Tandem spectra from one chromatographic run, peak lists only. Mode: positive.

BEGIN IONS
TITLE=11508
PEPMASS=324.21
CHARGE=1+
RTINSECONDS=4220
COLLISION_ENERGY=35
212.09 33
268.16 999
END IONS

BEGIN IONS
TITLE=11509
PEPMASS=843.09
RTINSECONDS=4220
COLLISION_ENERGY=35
303.17 154
345.17 634
399.48 176
454.94 162
486.13 312
489.60 535
491.24 370
502.20 374
510.31 656
523.61 453
537.44 401
584.98 173
680.81 141
685.33 105
711.37 471
755.84 132
768.19 176
797.74 268
804.42 376
824.43 502
825.12 196
828.75 999
END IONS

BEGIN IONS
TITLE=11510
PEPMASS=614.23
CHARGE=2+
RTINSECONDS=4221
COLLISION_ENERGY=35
251.23 284
267.09 491
318.43 412
323.78 298
371.19 450
383.19 264
389.40 291
395.08 353
453.62 408
463.33 295
483.42 288
525.41 532
533.44 365
539.51 569
552.03 809
554.18 392
561.16 257
595.47 498
596.41 999
597.02 356
597.62 578
603.61 412
END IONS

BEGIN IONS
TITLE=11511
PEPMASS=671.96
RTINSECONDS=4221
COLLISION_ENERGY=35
223.08 207
250.95 274
271.14 203
288.53 212
399.33 247
403.27 309
409.40 217
410.57 195
412.16 271
451.33 212
491.47 288
499.68 209
541.61 225
565.43 281
587.46 200
625.48 470
626.23 623
630.91 217
634.33 538
636.05 212
644.83 303
653.41 999
END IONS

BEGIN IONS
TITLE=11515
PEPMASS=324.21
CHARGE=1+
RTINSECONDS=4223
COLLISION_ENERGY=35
211.99 37
268.16 999
END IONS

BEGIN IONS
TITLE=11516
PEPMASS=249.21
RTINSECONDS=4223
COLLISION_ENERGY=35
95.05 21
96.98 22
100.79 93
114.87 385
116.93 142
133.14 28
136.96 22
172.94 999
174.94 101
189.12 20
191.01 52
193.04 36
208.01 45
220.32 25
231.09 176
END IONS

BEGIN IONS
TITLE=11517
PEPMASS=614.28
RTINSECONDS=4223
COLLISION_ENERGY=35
220.92 149
249.37 136
267.27 191
302.19 261
309.28 172
334.53 140
341.10 248
367.35 382
395.31 165
521.32 205
551.54 234
554.06 169
556.30 348
566.36 280
577.90 161
578.60 171
582.12 356
587.10 180
594.41 327
596.17 999
599.98 162
602.33 253
END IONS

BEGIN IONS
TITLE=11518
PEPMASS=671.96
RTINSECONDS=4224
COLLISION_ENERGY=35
269.21 145
301.01 247
323.03 109
337.51 160
366.96 85
369.31 125
371.33 127
392.97 190
393.88 113
414.44 150
415.41 166
485.47 99
571.57 100
606.64 90
608.48 164
625.09 100
645.61 369
648.75 91
653.48 211
654.47 999
655.36 118
659.70 220
END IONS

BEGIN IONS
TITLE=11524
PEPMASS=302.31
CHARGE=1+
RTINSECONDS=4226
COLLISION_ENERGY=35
266.30 42
284.32 999
END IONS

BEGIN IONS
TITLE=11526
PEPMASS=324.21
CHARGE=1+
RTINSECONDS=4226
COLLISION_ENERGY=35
212.11 27
268.17 999
END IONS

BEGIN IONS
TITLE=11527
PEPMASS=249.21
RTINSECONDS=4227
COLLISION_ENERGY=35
100.83 40
114.90 354
116.88 133
129.15 21
172.92 999
174.98 89
189.05 44
191.05 26
193.05 38
207.92 52
231.02 99
END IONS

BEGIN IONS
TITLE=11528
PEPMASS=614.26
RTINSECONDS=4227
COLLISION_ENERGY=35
190.99 317
223.08 413
254.17 283
270.94 290
274.09 419
295.06 317
309.31 513
314.55 352
381.27 492
439.25 297
451.68 475
484.28 999
494.53 735
501.00 270
540.37 420
553.66 460
554.59 376
567.30 329
568.08 620
585.37 305
596.17 927
605.51 420
END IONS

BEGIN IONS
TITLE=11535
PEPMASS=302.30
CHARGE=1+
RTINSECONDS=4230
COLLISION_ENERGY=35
266.23 49
284.26 999
END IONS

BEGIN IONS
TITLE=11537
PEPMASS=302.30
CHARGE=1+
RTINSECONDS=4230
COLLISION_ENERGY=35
267.28 50
285.28 999
END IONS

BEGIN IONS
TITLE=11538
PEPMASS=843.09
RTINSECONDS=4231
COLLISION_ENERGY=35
302.70 215
371.17 387
390.90 609
492.24 415
539.48 375
540.59 743
557.51 468
582.11 365
586.08 95
662.40 227
670.03 105
713.30 571
769.51 81
811.68 999
813.75 458
825.29 297
827.37 95
836.69 73
838.63 171
END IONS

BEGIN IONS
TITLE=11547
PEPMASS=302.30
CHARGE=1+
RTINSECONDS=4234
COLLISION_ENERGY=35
266.30 41
284.27 999
END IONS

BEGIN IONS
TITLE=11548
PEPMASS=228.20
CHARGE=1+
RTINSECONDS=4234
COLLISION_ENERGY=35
95.00 44
96.93 40
108.89 42
118.88 23
128.97 25
133.00 25
147.07 26
151.11 40
175.06 525
186.99 36
193.16 999
210.19 399
211.11 668
END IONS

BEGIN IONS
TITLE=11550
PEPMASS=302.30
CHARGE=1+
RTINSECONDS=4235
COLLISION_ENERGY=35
267.26 51
285.23 999
END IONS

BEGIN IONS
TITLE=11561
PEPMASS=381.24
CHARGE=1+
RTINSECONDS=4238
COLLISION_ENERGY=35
251.45 20
279.15 24
290.53 21
291.15 23
293.32 33
308.56 25
321.16 59
322.98 73
335.21 35
363.35 999
364.36 27
END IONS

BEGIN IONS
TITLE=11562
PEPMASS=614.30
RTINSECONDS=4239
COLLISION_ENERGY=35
209.81 144
269.44 169
367.51 145
368.64 212
426.29 116
427.96 216
469.52 188
482.26 142
489.40 121
508.20 117
516.05 164
524.92 114
540.35 115
557.67 199
561.23 128
567.79 134
582.11 172
590.62 406
596.31 999
597.46 314
600.47 121
605.92 162
END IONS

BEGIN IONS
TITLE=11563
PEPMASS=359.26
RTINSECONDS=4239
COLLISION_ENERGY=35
120.99 21
137.07 23
197.02 45
232.96 28
247.25 21
251.33 119
255.22 23
267.35 24
269.24 27
271.14 38
276.08 25
285.27 22
312.96 35
314.99 26
318.06 25
320.65 23
323.23 150
340.74 34
341.35 999
342.40 25
END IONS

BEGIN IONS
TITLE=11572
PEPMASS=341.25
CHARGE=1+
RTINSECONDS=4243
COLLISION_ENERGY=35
307.30 51
325.21 999
END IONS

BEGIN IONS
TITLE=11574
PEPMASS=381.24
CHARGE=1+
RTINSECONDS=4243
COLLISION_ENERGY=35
321.24 25
323.27 29
335.25 22
363.23 999
364.26 22
372.16 37
END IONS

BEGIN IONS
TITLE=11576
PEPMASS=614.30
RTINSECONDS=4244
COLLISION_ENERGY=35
265.14 399
286.73 283
291.09 349
334.24 360
336.34 510
400.47 273
410.14 635
454.47 809
455.23 568
465.45 349
475.32 321
483.36 340
515.51 270
552.49 293
554.75 443
560.14 503
567.48 748
572.51 294
577.98 316
579.21 715
596.18 915
597.45 999
END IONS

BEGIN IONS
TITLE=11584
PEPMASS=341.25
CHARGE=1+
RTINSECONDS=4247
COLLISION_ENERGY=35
307.14 40
325.20 999
END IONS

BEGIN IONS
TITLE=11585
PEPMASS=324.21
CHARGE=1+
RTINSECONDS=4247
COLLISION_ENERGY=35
212.03 32
268.13 999
END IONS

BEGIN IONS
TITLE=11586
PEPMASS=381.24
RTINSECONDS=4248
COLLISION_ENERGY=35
237.27 23
281.21 24
290.83 25
293.31 28
297.16 20
307.22 26
321.24 42
323.18 53
345.33 24
363.27 999
364.24 21
372.73 22
END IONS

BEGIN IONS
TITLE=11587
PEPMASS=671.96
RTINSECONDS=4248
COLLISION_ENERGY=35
295.45 138
323.21 130
345.19 120
357.33 129
376.78 152
403.11 158
437.60 244
453.59 122
499.15 122
501.38 115
524.05 156
579.25 221
581.45 149
582.18 174
595.45 221
599.73 161
609.49 153
628.47 228
641.41 287
652.81 334
653.91 999
654.98 252
END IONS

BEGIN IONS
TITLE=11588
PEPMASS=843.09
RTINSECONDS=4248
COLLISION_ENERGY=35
309.98 76
341.20 274
408.48 144
423.18 158
476.31 183
565.32 165
595.38 118
597.70 309
623.79 254
634.33 255
638.57 118
651.20 283
663.39 238
669.38 397
682.55 452
698.51 285
741.67 194
783.17 170
815.50 400
824.49 197
825.76 999
END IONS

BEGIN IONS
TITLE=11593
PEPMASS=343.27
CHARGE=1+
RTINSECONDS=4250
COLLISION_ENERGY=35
307.26 42
325.24 999
END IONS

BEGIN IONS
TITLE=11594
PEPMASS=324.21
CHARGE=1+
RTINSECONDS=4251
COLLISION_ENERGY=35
212.15 41
268.15 999
END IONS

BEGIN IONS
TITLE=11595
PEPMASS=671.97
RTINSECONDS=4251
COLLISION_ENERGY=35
295.01 311
307.20 318
337.25 268
395.27 351
409.27 543
473.49 248
542.73 456
548.53 241
557.22 243
559.46 314
567.62 631
583.41 235
585.21 487
593.45 369
609.56 382
623.74 241
626.25 478
639.19 236
640.53 282
643.23 275
653.15 999
653.85 668
END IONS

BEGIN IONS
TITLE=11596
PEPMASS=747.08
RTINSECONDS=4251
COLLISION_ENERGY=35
338.26 465
371.30 274
423.41 253
443.66 714
477.95 304
555.72 304
566.88 519
572.38 999
585.24 522
600.18 223
635.60 230
637.13 274
651.90 430
672.80 259
680.37 968
693.08 274
706.70 695
710.84 431
728.31 618
729.25 631
733.54 946
747.09 466
END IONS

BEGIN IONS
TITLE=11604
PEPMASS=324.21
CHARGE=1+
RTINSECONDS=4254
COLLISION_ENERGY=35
212.07 34
268.16 999
306.00 23
END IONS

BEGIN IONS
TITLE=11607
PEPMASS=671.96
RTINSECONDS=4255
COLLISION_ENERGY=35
235.28 340
335.30 313
346.95 262
383.33 264
409.40 360
425.76 713
433.25 509
451.08 436
459.67 490
483.36 341
490.97 262
510.65 263
527.48 343
535.45 295
540.15 280
552.16 999
581.35 322
608.28 913
614.84 582
626.32 644
653.49 744
671.71 464
END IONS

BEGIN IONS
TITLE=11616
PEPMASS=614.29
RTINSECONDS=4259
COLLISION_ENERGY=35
237.57 220
278.39 143
329.55 213
351.15 131
366.35 140
425.33 336
453.28 162
459.84 200
470.52 283
498.48 291
499.50 363
511.48 376
554.25 287
561.00 116
572.10 174
578.02 352
586.49 115
589.72 121
595.23 451
596.37 999
604.76 218
605.63 168
END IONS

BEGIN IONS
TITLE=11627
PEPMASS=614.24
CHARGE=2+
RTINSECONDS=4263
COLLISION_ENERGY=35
233.13 347
237.03 309
248.99 569
269.22 386
308.13 479
309.38 288
383.08 509
405.04 281
409.37 568
426.69 278
469.53 401
482.31 728
500.12 326
509.23 309
524.10 579
525.50 362
554.59 598
590.92 324
595.56 432
596.53 999
597.61 380
622.28 469
END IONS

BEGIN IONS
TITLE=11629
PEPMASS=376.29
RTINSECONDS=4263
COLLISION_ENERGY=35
109.09 116
133.81 73
170.99 103
183.26 149
190.75 107
193.27 72
243.16 174
286.16 79
288.05 78
309.08 114
313.30 190
319.18 96
326.99 153
332.22 86
334.82 188
341.03 265
345.13 154
346.66 257
358.25 856
359.17 999
363.61 125
367.69 336
END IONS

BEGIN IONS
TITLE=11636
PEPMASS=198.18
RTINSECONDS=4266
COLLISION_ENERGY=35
66.87 186
68.91 500
71.86 149
78.89 231
80.82 460
82.96 860
85.92 245
92.93 443
94.95 535
96.96 999
99.94 280
106.97 536
108.95 162
110.89 414
113.96 245
120.91 524
124.99 136
128.13 265
134.88 169
162.97 163
180.08 254
181.06 160
END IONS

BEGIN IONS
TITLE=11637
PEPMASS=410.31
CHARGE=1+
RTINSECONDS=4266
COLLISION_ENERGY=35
290.35 999
291.38 126
392.37 70
END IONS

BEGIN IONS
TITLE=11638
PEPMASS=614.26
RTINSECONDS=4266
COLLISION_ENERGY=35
251.02 202
283.40 362
299.21 196
334.23 233
366.23 180
381.17 491
386.27 177
409.36 195
411.72 326
453.03 189
469.21 497
528.86 201
535.48 235
539.85 671
541.09 269
567.35 176
568.97 663
582.36 388
594.63 221
595.70 999
596.64 188
599.40 458
END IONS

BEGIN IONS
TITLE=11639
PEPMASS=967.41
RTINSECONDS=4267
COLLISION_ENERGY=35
498.30 222
500.98 292
524.54 661
605.36 183
641.74 176
707.15 255
717.75 178
722.81 245
777.21 349
916.16 149
934.32 422
948.76 999
949.45 329
END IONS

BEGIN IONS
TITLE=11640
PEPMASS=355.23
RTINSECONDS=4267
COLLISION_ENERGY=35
209.00 22
211.10 26
225.04 39
243.24 23
261.20 31
265.14 21
281.18 24
297.17 40
309.30 51
313.70 339
319.36 34
327.30 26
331.68 79
337.21 999
346.20 24
END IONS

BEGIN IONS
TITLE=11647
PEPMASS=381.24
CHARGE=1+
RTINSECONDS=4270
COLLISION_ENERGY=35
195.10 25
293.29 30
321.30 37
323.17 21
363.24 999
364.35 39
END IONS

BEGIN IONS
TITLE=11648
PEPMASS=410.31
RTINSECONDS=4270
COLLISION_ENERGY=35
290.33 999
291.42 111
392.42 65
END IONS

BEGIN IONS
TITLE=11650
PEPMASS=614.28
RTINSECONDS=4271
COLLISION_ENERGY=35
214.07 163
252.28 122
283.25 332
324.20 115
326.43 116
352.09 129
356.25 162
366.02 126
367.54 125
430.13 178
439.81 122
478.99 128
483.47 156
515.02 179
518.48 154
523.50 153
554.71 206
555.48 129
558.67 235
560.04 119
578.49 172
596.29 999
END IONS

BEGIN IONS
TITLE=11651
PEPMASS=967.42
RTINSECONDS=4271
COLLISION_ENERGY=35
487.21 912
624.15 787
699.68 367
713.84 428
843.89 518
904.90 670
906.30 498
914.35 999
931.27 641
END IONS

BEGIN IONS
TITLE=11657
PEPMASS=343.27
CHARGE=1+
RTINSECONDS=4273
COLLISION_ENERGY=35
307.27 40
325.23 999
END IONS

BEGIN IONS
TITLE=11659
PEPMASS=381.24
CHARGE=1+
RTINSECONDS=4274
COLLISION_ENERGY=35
209.07 25
293.29 28
323.29 56
335.20 34
363.24 999
364.32 23
END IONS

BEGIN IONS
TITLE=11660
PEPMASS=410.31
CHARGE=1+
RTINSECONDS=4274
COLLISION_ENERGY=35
290.30 999
291.35 126
392.29 75
393.36 21
END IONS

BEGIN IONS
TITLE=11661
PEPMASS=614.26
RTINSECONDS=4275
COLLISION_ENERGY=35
196.17 277
267.50 188
324.23 194
327.34 208
364.40 180
427.80 166
440.18 344
461.34 202
462.32 392
479.98 174
482.34 327
525.72 309
546.48 277
549.43 191
567.76 189
568.93 179
572.23 192
578.30 572
595.63 999
596.50 412
600.07 594
603.70 238
END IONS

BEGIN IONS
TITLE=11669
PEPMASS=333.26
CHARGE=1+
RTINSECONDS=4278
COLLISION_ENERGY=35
169.09 21
183.00 70
186.92 49
200.97 123
279.22 368
287.18 125
297.19 999
315.05 625
END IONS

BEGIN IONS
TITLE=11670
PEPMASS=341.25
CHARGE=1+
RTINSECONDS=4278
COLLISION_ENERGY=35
307.29 33
325.23 999
END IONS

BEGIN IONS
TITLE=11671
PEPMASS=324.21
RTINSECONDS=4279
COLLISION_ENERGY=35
212.11 36
268.12 999
END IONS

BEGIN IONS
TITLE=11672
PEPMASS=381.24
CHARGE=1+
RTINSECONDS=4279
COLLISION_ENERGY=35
290.58 27
291.19 26
293.16 39
321.05 40
323.30 67
345.29 23
353.27 24
363.24 999
364.23 21
END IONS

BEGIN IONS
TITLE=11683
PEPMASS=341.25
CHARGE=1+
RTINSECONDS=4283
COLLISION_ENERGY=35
307.28 33
325.22 999
END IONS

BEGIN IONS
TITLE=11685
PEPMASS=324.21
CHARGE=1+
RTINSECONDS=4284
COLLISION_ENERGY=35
212.04 35
268.13 999
END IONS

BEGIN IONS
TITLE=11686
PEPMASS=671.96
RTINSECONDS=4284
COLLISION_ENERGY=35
266.49 205
277.34 188
309.05 330
311.41 387
312.96 184
372.19 247
385.03 188
409.38 288
410.34 270
509.75 180
532.92 453
546.05 262
567.18 174
611.48 180
612.28 180
627.37 280
637.08 179
643.82 172
653.35 999
654.27 531
654.88 210
662.32 355
END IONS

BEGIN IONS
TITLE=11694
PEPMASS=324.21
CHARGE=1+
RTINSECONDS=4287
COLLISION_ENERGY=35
212.09 37
268.14 999
END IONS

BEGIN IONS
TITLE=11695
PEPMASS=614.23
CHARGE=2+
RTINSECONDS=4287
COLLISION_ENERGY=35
207.01 128
253.20 216
342.17 116
364.17 124
391.03 123
407.26 119
411.69 203
426.52 163
456.22 146
497.47 173
498.59 165
526.65 133
551.22 199
554.18 258
566.29 238
569.85 161
576.32 242
590.62 137
595.35 193
596.39 999
597.21 430
605.40 273
END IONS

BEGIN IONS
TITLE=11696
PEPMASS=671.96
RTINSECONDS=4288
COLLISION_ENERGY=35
282.41 310
341.40 186
349.53 178
381.38 190
383.33 267
403.38 160
421.04 128
469.25 242
518.54 135
525.21 200
539.50 280
543.42 163
567.37 215
597.27 267
608.88 219
634.61 125
637.52 276
640.51 128
641.43 222
643.35 154
648.45 196
653.44 999
END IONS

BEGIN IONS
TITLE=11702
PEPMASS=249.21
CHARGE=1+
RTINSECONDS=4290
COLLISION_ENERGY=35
100.89 138
114.86 268
116.91 221
133.00 49
134.90 23
158.97 43
173.02 999
174.97 225
188.95 20
191.05 32
193.08 35
221.17 23
230.43 35
231.08 130
END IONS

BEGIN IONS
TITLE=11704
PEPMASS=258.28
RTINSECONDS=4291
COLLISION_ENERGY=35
230.11 32
240.24 999
END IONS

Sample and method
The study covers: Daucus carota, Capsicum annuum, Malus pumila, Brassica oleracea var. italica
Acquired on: LTQ-FT (Thermo Fisher Scientific)
Sample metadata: isolate: KDRI2022_SE62_KP007; tissue: flesh of fruit; organism: Vitis sp.
Data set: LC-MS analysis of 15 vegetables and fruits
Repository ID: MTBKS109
